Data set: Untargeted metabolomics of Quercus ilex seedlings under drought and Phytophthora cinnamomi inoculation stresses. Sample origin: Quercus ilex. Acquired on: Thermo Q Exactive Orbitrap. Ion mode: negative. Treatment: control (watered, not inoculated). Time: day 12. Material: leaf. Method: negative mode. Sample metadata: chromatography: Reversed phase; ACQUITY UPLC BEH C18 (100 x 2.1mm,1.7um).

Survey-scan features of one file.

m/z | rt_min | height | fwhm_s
565.286 | 8.22 | 5.0e5 | 3
895.170 | 8.23 | 9.9e5 | 11
113.557 | 8.23 | 5.8e5 | 13
443.228 | 8.25 | 1.6e6 | 7
621.346 | 8.25 | 8.3e5 | 6
561.291 | 8.25 | 7.4e5 | 6
849.164 | 8.25 | 5.4e5 | 10
112.981 | 8.26 | 2.7e6 | 16
671.306 | 8.26 | 1.3e6 | 4
841.459 | 8.26 | 7.3e5 | 4
483.260 | 8.26 | 4.9e5 | 3
405.285 | 8.27 | 3.2e6 | 5
473.273 | 8.27 | 1.3e6 | 4
695.400 | 8.29 | 3.4e6 | 4
557.296 | 8.29 | 1.8e6 | 4
763.388 | 8.29 | 1.3e6 | 4
599.307 | 8.29 | 1.3e6 | 4
711.395 | 8.29 | 9.2e5 | 3
601.323 | 8.30 | 1.1e6 | 4
575.270 | 8.32 | 1.8e6 | 4
513.270 | 8.32 | 1.0e6 | 8
407.301 | 8.32 | 6.9e5 | 7
297.047 | 8.33 | 8.5e5 | 16
483.244 | 8.33 | 7.1e5 | 3
811.187 | 8.33 | 6.2e5 | 4
399.236 | 8.34 | 1.7e6 | 3
555.244 | 8.34 | 7.2e5 | 6
363.275 | 8.34 | 5.5e5 | 16
896.173 | 8.34 | 5.4e5 | 10
467.224 | 8.34 | 5.4e5 | 3
553.359 | 8.36 | 3.6e6 | 4
693.385 | 8.36 | 2.0e6 | 4
621.347 | 8.36 | 9.4e5 | 4
429.050 | 8.36 | 7.2e5 | 15
229.144 | 8.36 | 6.7e5 | 3
597.291 | 8.36 | 6.4e5 | 4
549.255 | 8.36 | 5.5e5 | 3
781.347 | 8.37 | 1.6e6 | 4
747.372 | 8.37 | 1.0e6 | 2
397.220 | 8.37 | 8.8e5 | 4
685.372 | 8.37 | 8.3e5 | 4
831.376 | 8.37 | 8.3e5 | 4
761.373 | 8.37 | 8.1e5 | 3
77.270 | 8.37 | 7.4e5 | 4
579.302 | 8.37 | 7.2e5 | 7
77.268 | 8.37 | 5.7e5 | 4
327.217 | 8.39 | 1.5e6 | 3
207.139 | 8.39 | 7.2e5 | 3
405.285 | 8.40 | 4.4e6 | 4
473.273 | 8.40 | 1.3e6 | 4
481.171 | 8.40 | 1.0e6 | 4
545.297 | 8.40 | 6.9e5 | 8
463.161 | 8.40 | 5.5e5 | 3
114.990 | 8.41 | 1.5e6 | 18
112.418 | 8.42 | 5.6e5 | 9
839.182 | 8.42 | 5.3e5 | 4
483.244 | 8.44 | 1.7e6 | 4
443.228 | 8.44 | 8.5e5 | 5
447.260 | 8.45 | 8.7e5 | 4
227.165 | 8.47 | 2.9e6 | 4
295.152 | 8.47 | 4.8e5 | 3
553.359 | 8.48 | 3.1e6 | 4
239.129 | 8.48 | 1.4e6 | 4
621.346 | 8.48 | 8.4e5 | 4
219.102 | 8.48 | 6.1e5 | 3
857.453 | 8.48 | 5.0e5 | 3
599.307 | 8.49 | 1.0e6 | 4
445.244 | 8.51 | 1.7e6 | 4
110.976 | 8.53 | 4.3e6 | 11
287.223 | 8.53 | 3.3e6 | 4
579.302 | 8.53 | 5.2e5 | 5
355.210 | 8.53 | 5.0e5 | 4
389.291 | 8.55 | 1.8e6 | 7
118.927 | 8.55 | 7.1e5 | 113
112.982 | 8.56 | 2.9e6 | 18
497.260 | 8.56 | 6.7e5 | 4
619.331 | 8.57 | 1.5e6 | 4
99.926 | 8.57 | 8.5e5 | 95
505.337 | 8.57 | 4.9e5 | 5
443.228 | 8.59 | 9.6e5 | 5
839.183 | 8.59 | 5.2e5 | 4
559.276 | 8.60 | 7.8e5 | 4
363.275 | 8.60 | 6.3e5 | 5
210.077 | 8.60 | 5.0e5 | 3
357.264 | 8.62 | 3.1e6 | 3
937.180 | 8.62 | 2.3e6 | 4
891.175 | 8.62 | 1.5e6 | 3
955.139 | 8.62 | 8.1e5 | 3
361.163 | 8.63 | 6.7e5 | 3
583.312 | 8.63 | 5.7e5 | 7
293.176 | 8.64 | 4.7e6 | 3
255.106 | 8.64 | 1.2e6 | 4
447.260 | 8.66 | 6.9e5 | 7
695.401 | 8.67 | 3.6e6 | 4
763.388 | 8.67 | 1.6e6 | 3
685.344 | 8.67 | 9.7e5 | 5
555.244 | 8.67 | 6.7e5 | 4
387.275 | 8.67 | 6.3e5 | 10
110.976 | 8.68 | 4.7e6 | 11
112.982 | 8.68 | 3.1e6 | 37
114.934 | 8.68 | 1.1e6 | 206
519.223 | 8.68 | 8.2e5 | 3
113.557 | 8.68 | 5.4e5 | 7
581.296 | 8.68 | 4.9e5 | 5
459.294 | 8.70 | 7.7e5 | 6
601.323 | 8.70 | 7.5e5 | 6
101.934 | 8.71 | 3.0e6 | 81
513.270 | 8.71 | 2.3e6 | 4
535.276 | 8.71 | 6.8e5 | 4
827.443 | 8.71 | 5.5e5 | 3
937.180 | 8.76 | 3.1e6 | 4
549.328 | 8.76 | 1.7e6 | 5
845.170 | 8.76 | 9.6e5 | 3
891.175 | 8.76 | 9.0e5 | 4
955.139 | 8.76 | 8.1e5 | 4
617.315 | 8.76 | 5.2e5 | 5
577.286 | 8.78 | 3.5e6 | 3
443.228 | 8.78 | 6.5e5 | 4
645.273 | 8.78 | 5.8e5 | 5
216.013 | 8.78 | 5.4e5 | 32
243.160 | 8.81 | 9.8e5 | 3
313.238 | 8.81 | 7.0e5 | 7
194.082 | 8.82 | 1.7e6 | 3
827.443 | 8.82 | 6.0e5 | 3
308.075 | 8.82 | 5.6e5 | 3
545.296 | 8.83 | 1.7e6 | 6
587.249 | 8.83 | 1.3e6 | 3
575.270 | 8.83 | 1.1e6 | 4
535.276 | 8.83 | 5.3e5 | 5
112.982 | 8.85 | 2.9e6 | 15
456.219 | 8.86 | 1.1e6 | 4
695.401 | 8.87 | 1.4e6 | 3
763.388 | 8.87 | 5.8e5 | 3
101.934 | 8.89 | 3.4e6 | 4
391.306 | 8.89 | 2.9e6 | 5
827.443 | 8.89 | 6.4e5 | 6
459.202 | 8.90 | 1.2e6 | 3
112.982 | 8.91 | 3.1e6 | 18
117.929 | 8.91 | 2.6e6 | 216
78.959 | 8.91 | 1.9e6 | 98
102.957 | 8.91 | 1.1e6 | 52
99.926 | 8.91 | 9.9e5 | 25
445.244 | 8.93 | 2.1e6 | 5
184.916 | 8.93 | 1.1e6 | 152
497.260 | 8.93 | 5.7e5 | 3
839.443 | 8.94 | 1.8e6 | 3
212.911 | 8.94 | 1.7e6 | 128
98.939 | 8.94 | 9.6e5 | 85
907.431 | 8.94 | 4.8e5 | 3
395.243 | 8.96 | 7.5e5 | 2
335.222 | 8.97 | 3.1e6 | 3
390.294 | 8.97 | 1.3e6 | 5
317.142 | 8.98 | 1.4e6 | 3
977.434 | 8.98 | 1.1e6 | 2
535.348 | 8.98 | 1.1e6 | 3
927.405 | 8.98 | 8.1e5 | 4
113.025 | 8.98 | 7.9e5 | 4
893.430 | 8.98 | 7.1e5 | 4
457.278 | 8.98 | 6.5e5 | 4
112.982 | 9.00 | 2.8e6 | 16
331.249 | 9.00 | 1.4e6 | 4
557.260 | 9.00 | 6.1e5 | 5
110.976 | 9.01 | 4.7e6 | 7
101.934 | 9.02 | 2.9e6 | 4
412.966 | 9.04 | 1.7e6 | 4
368.976 | 9.04 | 6.9e5 | 2
839.443 | 9.05 | 8.6e5 | 3
337.238 | 9.06 | 6.5e5 | 5
204.970 | 9.06 | 6.4e5 | 7
693.385 | 9.06 | 5.7e5 | 3
93.499 | 9.06 | 5.3e5 | 8
894.433 | 9.06 | 4.9e5 | 5
737.360 | 9.06 | 4.8e5 | 3
110.976 | 9.08 | 4.6e6 | 3
977.434 | 9.08 | 1.2e6 | 4
627.262 | 9.09 | 1.2e6 | 9
535.348 | 9.11 | 1.6e6 | 5
679.405 | 9.12 | 2.1e6 | 4
747.394 | 9.12 | 1.9e6 | 3
313.238 | 9.12 | 7.9e5 | 3
765.352 | 9.12 | 6.6e5 | 3
763.388 | 9.13 | 1.9e6 | 3
781.347 | 9.13 | 5.8e5 | 5
575.307 | 9.15 | 2.7e6 | 3
493.244 | 9.15 | 8.0e5 | 6
643.294 | 9.15 | 6.5e5 | 3
113.557 | 9.15 | 6.5e5 | 21
309.207 | 9.16 | 2.8e6 | 5
349.215 | 9.17 | 4.9e6 | 3
417.202 | 9.17 | 9.4e5 | 3
269.122 | 9.19 | 2.8e6 | 4
253.083 | 9.20 | 5.5e5 | 3
110.976 | 9.22 | 4.9e6 | 8
112.982 | 9.22 | 3.2e6 | 7
763.388 | 9.23 | 1.8e6 | 4
99.926 | 9.23 | 9.3e5 | 16
575.307 | 9.24 | 3.7e6 | 4
239.067 | 9.24 | 1.5e6 | 3
825.464 | 9.24 | 1.2e6 | 3
643.294 | 9.24 | 8.3e5 | 4
112.419 | 9.24 | 5.2e5 | 5
112.982 | 9.26 | 2.7e6 | 22
101.934 | 9.27 | 3.3e6 | 7
311.223 | 9.27 | 4.8e5 | 7
233.154 | 9.28 | 2.3e6 | 5
102.957 | 9.28 | 1.0e6 | 7
525.270 | 9.28 | 5.6e5 | 3
248.080 | 9.30 | 1.3e6 | 115
110.976 | 9.31 | 4.8e6 | 6
341.269 | 9.31 | 3.2e6 | 7
561.291 | 9.31 | 2.9e6 | 9
629.279 | 9.31 | 6.6e5 | 8
283.137 | 9.32 | 4.8e5 | 4
697.416 | 9.34 | 8.0e5 | 3
391.306 | 9.34 | 6.3e5 | 3
269.131 | 9.37 | 4.2e6 | 4
387.286 | 9.37 | 1.2e6 | 3
679.406 | 9.38 | 7.8e5 | 3
533.348 | 9.39 | 3.0e6 | 3
487.342 | 9.39 | 2.9e6 | 3
555.330 | 9.39 | 1.2e6 | 3
623.317 | 9.39 | 6.7e5 | 3
413.254 | 9.41 | 9.6e5 | 3
427.233 | 9.41 | 5.5e5 | 5
825.464 | 9.43 | 1.9e6 | 3
102.957 | 9.43 | 1.2e6 | 7
893.451 | 9.43 | 6.6e5 | 3
101.934 | 9.47 | 3.7e6 | 14
283.137 | 9.47 | 1.8e6 | 7
112.982 | 9.49 | 3.1e6 | 21
413.254 | 9.49 | 2.2e6 | 3
277.144 | 9.49 | 1.0e6 | 3
113.024 | 9.49 | 9.3e5 | 48
367.191 | 9.49 | 5.5e5 | 4
102.957 | 9.51 | 1.2e6 | 6
99.926 | 9.51 | 1.0e6 | 13
112.982 | 9.54 | 3.2e6 | 6
112.420 | 9.54 | 5.6e5 | 4
101.934 | 9.57 | 3.6e6 | 6
422.327 | 9.58 | 9.9e5 | 3
99.926 | 9.58 | 9.4e5 | 5
198.931 | 9.58 | 8.7e5 | 208
112.418 | 9.58 | 6.9e5 | 3
393.228 | 9.58 | 6.7e5 | 3
705.327 | 9.60 | 4.9e5 | 3
112.982 | 9.62 | 3.4e6 | 14
313.238 | 9.62 | 1.4e6 | 4
112.419 | 9.62 | 7.9e5 | 9
113.556 | 9.62 | 7.6e5 | 14
221.154 | 9.64 | 2.0e6 | 3
102.957 | 9.65 | 1.3e6 | 14
101.934 | 9.66 | 3.7e6 | 4
238.931 | 9.66 | 5.6e5 | 187
315.254 | 9.66 | 5.2e5 | 3
291.196 | 9.68 | 1.3e6 | 5
379.248 | 9.68 | 6.5e5 | 4
417.228 | 9.69 | 5.2e5 | 3
429.187 | 9.72 | 3.5e6 | 3
497.175 | 9.72 | 1.3e6 | 3
413.171 | 9.72 | 6.8e5 | 3
391.189 | 9.72 | 6.8e5 | 3
565.161 | 9.72 | 5.4e5 | 3
471.347 | 9.76 | 9.5e5 | 3
633.379 | 9.77 | 5.7e5 | 3
99.926 | 9.78 | 1.0e6 | 11
306.919 | 9.78 | 7.0e5 | 239
320.891 | 9.78 | 5.1e5 | 94
669.349 | 9.80 | 2.7e6 | 5
112.989 | 9.80 | 2.2e6 | 14
113.556 | 9.80 | 6.6e5 | 11
737.336 | 9.80 | 6.5e5 | 5
101.934 | 9.81 | 4.0e6 | 13
102.957 | 9.83 | 1.1e6 | 7
315.254 | 9.83 | 6.5e5 | 3
112.419 | 9.84 | 5.3e5 | 9
271.228 | 9.85 | 5.5e5 | 6
112.990 | 9.91 | 2.5e6 | 14
365.140 | 9.91 | 1.2e6 | 8
363.215 | 9.93 | 8.0e5 | 2
492.354 | 9.93 | 7.4e5 | 3
295.228 | 9.95 | 4.2e6 | 4
112.419 | 9.95 | 5.2e5 | 6
450.359 | 9.96 | 6.2e5 | 3
669.349 | 9.99 | 1.6e6 | 3
737.336 | 9.99 | 5.7e5 | 3
266.919 | 10.00 | 2.7e6 | 147
857.340 | 10.01 | 3.6e6 | 3
154.974 | 10.01 | 3.3e6 | 24
773.336 | 10.01 | 1.5e6 | 2
80.154 | 10.01 | 1.2e6 | 2
197.963 | 10.01 | 9.5e5 | 168
925.327 | 10.01 | 8.7e5 | 2
152.978 | 10.01 | 7.7e5 | 22
415.317 | 10.01 | 4.9e5 | 3
311.223 | 10.03 | 1.2e6 | 3
78.959 | 10.04 | 1.3e6 | 4
99.926 | 10.04 | 1.2e6 | 16
265.148 | 10.04 | 1.1e6 | 28
112.982 | 10.06 | 3.1e6 | 18
419.301 | 10.08 | 9.7e5 | 6
116.921 | 10.08 | 7.6e5 | 235
613.280 | 10.10 | 1.4e6 | 3
630.302 | 10.10 | 1.3e6 | 2
858.343 | 10.11 | 9.6e5 | 3
248.950 | 10.11 | 5.6e5 | 19
474.262 | 10.12 | 3.1e6 | 3
112.982 | 10.12 | 2.9e6 | 15
517.353 | 10.12 | 2.2e6 | 4
539.335 | 10.12 | 2.1e6 | 3
365.230 | 10.12 | 1.4e6 | 3
607.322 | 10.12 | 1.1e6 | 3
527.286 | 10.12 | 7.2e5 | 3
353.175 | 10.14 | 8.1e5 | 3
313.164 | 10.14 | 6.7e5 | 16
112.418 | 10.15 | 6.9e5 | 9
113.557 | 10.15 | 6.4e5 | 22
333.135 | 10.16 | 3.7e6 | 4
401.122 | 10.16 | 1.2e6 | 4
128.950 | 10.16 | 1.0e6 | 227
469.110 | 10.16 | 6.6e5 | 2
695.287 | 10.18 | 3.4e6 | 3
611.283 | 10.18 | 2.1e6 | 2
645.258 | 10.18 | 2.1e6 | 2
549.283 | 10.18 | 1.7e6 | 2
99.926 | 10.18 | 1.0e6 | 7
513.306 | 10.18 | 7.3e5 | 2
277.217 | 10.18 | 4.9e5 | 2
101.934 | 10.19 | 3.8e6 | 5
630.302 | 10.20 | 1.5e6 | 3
113.025 | 10.20 | 5.7e5 | 2
474.262 | 10.22 | 3.8e6 | 3
78.959 | 10.22 | 1.3e6 | 11
365.140 | 10.22 | 6.9e5 | 6
241.072 | 10.22 | 6.7e5 | 37
478.390 | 10.23 | 1.6e6 | 3
997.516 | 10.23 | 1.1e6 | 5
379.156 | 10.24 | 1.6e6 | 17
447.143 | 10.24 | 5.6e5 | 16
279.163 | 10.24 | 5.6e5 | 6
791.368 | 10.26 | 1.5e6 | 2
539.335 | 10.26 | 1.2e6 | 3
859.355 | 10.26 | 6.1e5 | 2
101.934 | 10.27 | 3.0e6 | 3
695.287 | 10.27 | 2.6e6 | 3
553.263 | 10.27 | 2.2e6 | 5
471.348 | 10.27 | 2.0e6 | 3
645.258 | 10.27 | 1.9e6 | 3
611.283 | 10.27 | 1.6e6 | 3
549.283 | 10.27 | 1.3e6 | 3
517.353 | 10.27 | 1.2e6 | 3
277.217 | 10.27 | 8.1e5 | 4
607.322 | 10.27 | 7.6e5 | 5
485.275 | 10.29 | 4.5e6 | 5
299.259 | 10.29 | 3.7e6 | 4
899.464 | 10.30 | 1.4e6 | 5
367.246 | 10.30 | 7.2e5 | 3
249.149 | 10.30 | 7.1e5 | 3
469.281 | 10.31 | 5.3e5 | 4
723.380 | 10.34 | 3.7e6 | 2
564.330 | 10.34 | 1.9e6 | 2
791.368 | 10.34 | 1.0e6 | 4
101.934 | 10.35 | 4.1e6 | 11
112.982 | 10.35 | 3.3e6 | 20
476.278 | 10.35 | 1.6e6 | 2
867.511 | 10.35 | 8.8e5 | 3
323.168 | 10.35 | 6.4e5 | 23
98.939 | 10.37 | 1.3e6 | 188
78.959 | 10.38 | 1.5e6 | 17
519.369 | 10.38 | 1.5e6 | 3
587.356 | 10.38 | 1.2e6 | 4
459.311 | 10.38 | 6.7e5 | 2
112.982 | 10.39 | 3.1e6 | 18
629.315 | 10.41 | 2.3e6 | 2
175.025 | 10.42 | 2.2e6 | 5
883.469 | 10.42 | 1.7e6 | 4
951.457 | 10.42 | 4.9e5 | 3
700.384 | 10.44 | 2.6e6 | 3
564.330 | 10.44 | 2.2e6 | 3
112.418 | 10.44 | 6.3e5 | 17
476.278 | 10.45 | 2.2e6 | 3
577.268 | 10.46 | 4.1e6 | 3
593.273 | 10.46 | 2.2e6 | 3
645.256 | 10.46 | 6.2e5 | 3
101.934 | 10.48 | 3.9e6 | 7
277.184 | 10.48 | 8.3e5 | 7
279.163 | 10.48 | 6.2e5 | 3
629.315 | 10.49 | 1.7e6 | 4
102.932 | 10.49 | 1.2e6 | 17
767.422 | 10.49 | 9.9e5 | 3
431.220 | 10.49 | 5.9e5 | 3
487.291 | 10.50 | 7.8e5 | 4
767.368 | 10.52 | 2.1e6 | 5
377.161 | 10.52 | 1.3e6 | 4
725.396 | 10.52 | 1.2e6 | 2
519.369 | 10.52 | 9.8e5 | 3
587.356 | 10.52 | 7.5e5 | 3
462.162 | 10.52 | 5.0e5 | 16
851.516 | 10.57 | 3.5e6 | 3
577.268 | 10.59 | 2.5e6 | 3
461.159 | 10.59 | 2.3e6 | 17
